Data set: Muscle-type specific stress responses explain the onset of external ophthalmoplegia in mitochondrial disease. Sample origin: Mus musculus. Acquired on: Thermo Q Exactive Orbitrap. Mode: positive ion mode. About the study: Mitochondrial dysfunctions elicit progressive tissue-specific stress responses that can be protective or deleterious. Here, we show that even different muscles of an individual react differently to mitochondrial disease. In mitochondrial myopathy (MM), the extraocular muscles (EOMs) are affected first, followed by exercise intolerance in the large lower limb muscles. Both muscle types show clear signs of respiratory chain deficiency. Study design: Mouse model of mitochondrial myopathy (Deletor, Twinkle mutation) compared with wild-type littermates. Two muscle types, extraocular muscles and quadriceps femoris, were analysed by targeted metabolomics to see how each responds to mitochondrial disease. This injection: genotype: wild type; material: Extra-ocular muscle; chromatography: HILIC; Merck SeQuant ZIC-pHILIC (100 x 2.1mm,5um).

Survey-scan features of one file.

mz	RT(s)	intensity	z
214.180	717	9.6e4	-
335.074	718	7.6e5	1
253.008	718	7.5e5	1
207.972	718	5.5e5	-
274.990	718	3.7e5	-
357.056	718	2.8e5	-
205.035	718	1.8e5	-
158.101	718	1.4e5	-
160.158	718	1.2e5	-
296.972	718	8.8e4	-
146.111	718	8.1e4	-
158.149	719	5.6e5	-
185.990	719	4.6e5	-
156.138	719	2.4e5	-
122.006	719	1.4e5	-
162.087	719	1.2e5	-
116.082	719	8.9e4	-
330.073	719	8.3e4	-
58.065	720	5.7e5	-
158.161	720	4.6e5	-
278.064	720	4.1e5	-
158.134	720	1.2e5	-
198.076	720	1.2e5	-
379.037	720	1.1e5	-
203.184	720	8.4e4	-
59.061	722	1.9e6	-
233.113	722	1.7e6	1
216.087	722	6.6e5	-
160.161	722	3.2e5	-
262.151	722	1.4e5	-
158.206	722	1.2e5	-
85.065	722	1.2e5	-
289.162	722	1.0e5	-
207.005	722	9.3e4	-
357.122	722	9.0e4	-
276.155	722	8.1e4	-
158.159	723	5.5e5	-
175.083	723	1.9e5	-
67.029	724	8.7e4	-
123.117	724	8.2e4	-
447.068	725	4.3e5	1
214.969	725	9.6e4	-
104.071	726	1.8e6	-
243.026	726	7.1e5	1
110.071	726	5.0e5	-
469.050	726	1.7e5	-
118.091	726	1.6e5	-
220.019	726	1.4e5	-
218.984	726	1.3e5	-
212.212	726	1.3e5	-
378.960	726	1.0e5	-
200.975	727	1.8e6	1
233.150	727	6.3e5	1
304.161	727	1.9e5	-
284.022	727	1.8e5	-
334.996	727	1.3e5	-
203.007	727	9.6e4	-
158.102	727	8.6e4	-
240.967	729	1.0e6	1
320.933	729	7.1e5	-
522.203	729	6.6e5	1
298.951	729	6.6e5	-
306.939	729	5.0e5	-
158.149	729	2.6e5	-
276.970	729	1.8e5	-
418.910	729	1.7e5	-
356.978	729	1.4e5	-
313.029	729	1.2e5	-
144.102	729	1.2e5	-
261.037	730	9.4e5	1
74.071	730	9.1e5	-
527.158	730	5.4e5	1
342.915	730	3.1e5	-
440.892	730	1.1e5	-
232.140	731	2.3e5	-
346.931	731	1.8e5	-
424.959	731	1.8e5	-
220.925	731	1.0e5	-
305.001	732	1.2e6	-
240.925	732	5.1e5	-
244.896	732	1.9e5	-
144.952	732	1.1e5	-
217.950	732	9.6e4	-
225.016	732	8.1e4	-
335.011	732	8.1e4	-
106.972	733	1.9e6	-
262.907	733	1.2e6	-
293.084	733	2.5e5	-
382.865	733	2.0e5	-
402.977	733	1.9e5	-
124.937	733	1.1e5	-
280.959	733	9.3e4	-
549.140	733	9.0e4	-
183.975	735	1.0e6	-
306.871	735	7.3e5	-
128.948	735	3.2e5	-
205.957	735	1.8e5	-
584.089	735	1.4e5	-
239.932	735	1.2e5	-
589.043	735	1.1e5	-
180.904	735	8.9e4	-
128.992	735	8.1e4	-
59.061	736	1.8e6	-
427.095	736	4.0e5	-
200.041	736	3.3e5	-
449.077	736	2.4e5	-
404.847	736	1.2e5	-
405.009	736	1.0e5	-
611.025	736	8.5e4	-
284.889	737	8.7e5	-
158.165	737	1.5e5	-
346.863	737	1.2e5	-
493.040	737	8.9e4	-
148.935	737	8.2e4	-
310.913	738	4.4e5	-
226.930	738	2.6e5	-
328.853	738	2.3e5	-
394.895	738	1.9e5	-
158.160	738	1.7e5	-
346.889	738	1.4e5	-
347.897	738	9.2e4	-
270.894	739	6.3e5	-
471.059	739	1.6e5	-
288.860	739	1.4e5	-
452.853	739	1.3e5	-
368.871	739	1.1e5	-
368.845	739	9.7e4	-
390.852	739	9.6e4	-
59.061	740	1.9e6	-
332.868	740	6.2e5	-
332.894	740	3.7e5	-
245.949	740	2.9e5	-
240.033	740	1.4e5	-
314.967	740	9.3e4	-
248.912	742	9.3e5	-
252.993	742	2.6e5	-
174.149	742	2.3e5	-
398.840	742	1.7e5	-
118.082	742	1.7e5	-
62.980	742	1.4e5	-
380.939	742	1.3e5	-
166.934	742	1.1e5	-
181.008	742	1.1e5	-
296.957	742	1.0e5	-
164.923	742	9.5e4	-
416.850	742	9.1e4	-
274.975	743	2.2e5	-
562.859	743	2.1e5	-
128.938	743	1.1e5	-
291.130	743	1.0e5	-
136.048	743	1.0e5	-
323.011	744	4.6e5	-
310.887	744	2.5e5	-
376.858	744	1.7e5	-
225.035	744	1.5e5	-
128.945	744	1.5e5	-
118.092	744	1.0e5	-
198.097	744	1.0e5	-
245.083	744	9.9e4	-
536.836	744	9.7e4	-
105.042	745	1.6e6	-
416.877	745	3.1e5	-
354.876	745	3.0e5	-
383.116	745	1.0e5	-
309.017	746	4.4e5	-
560.963	746	1.0e5	-
266.897	747	2.1e6	-
244.079	747	9.6e5	-
364.065	747	8.5e5	1
128.948	747	7.6e5	-
386.047	747	7.0e5	1
130.958	747	6.1e5	-
408.029	747	5.7e5	-
140.068	747	3.6e5	-
500.859	747	3.3e5	-
438.859	747	3.1e5	-
430.011	747	2.9e5	-
622.964	747	2.2e5	-
460.840	747	2.0e5	-
128.942	747	1.5e5	-
152.057	747	1.5e5	-
478.877	747	1.5e5	-
482.822	747	1.3e5	-
184.181	747	1.2e5	-
329.155	747	1.1e5	-
239.089	747	9.7e4	-
213.939	747	9.3e4	-
371.017	747	8.8e4	-
451.992	747	8.2e4	-
584.841	749	2.4e5	-
522.841	749	1.8e5	-
236.073	749	9.4e4	-
381.877	749	9.1e4	-
128.949	750	7.5e5	-
128.960	750	3.3e5	-
168.938	750	2.1e5	-
157.083	750	1.5e5	-
128.967	750	9.6e4	-
147.998	751	6.6e5	-
75.100	751	4.7e5	-
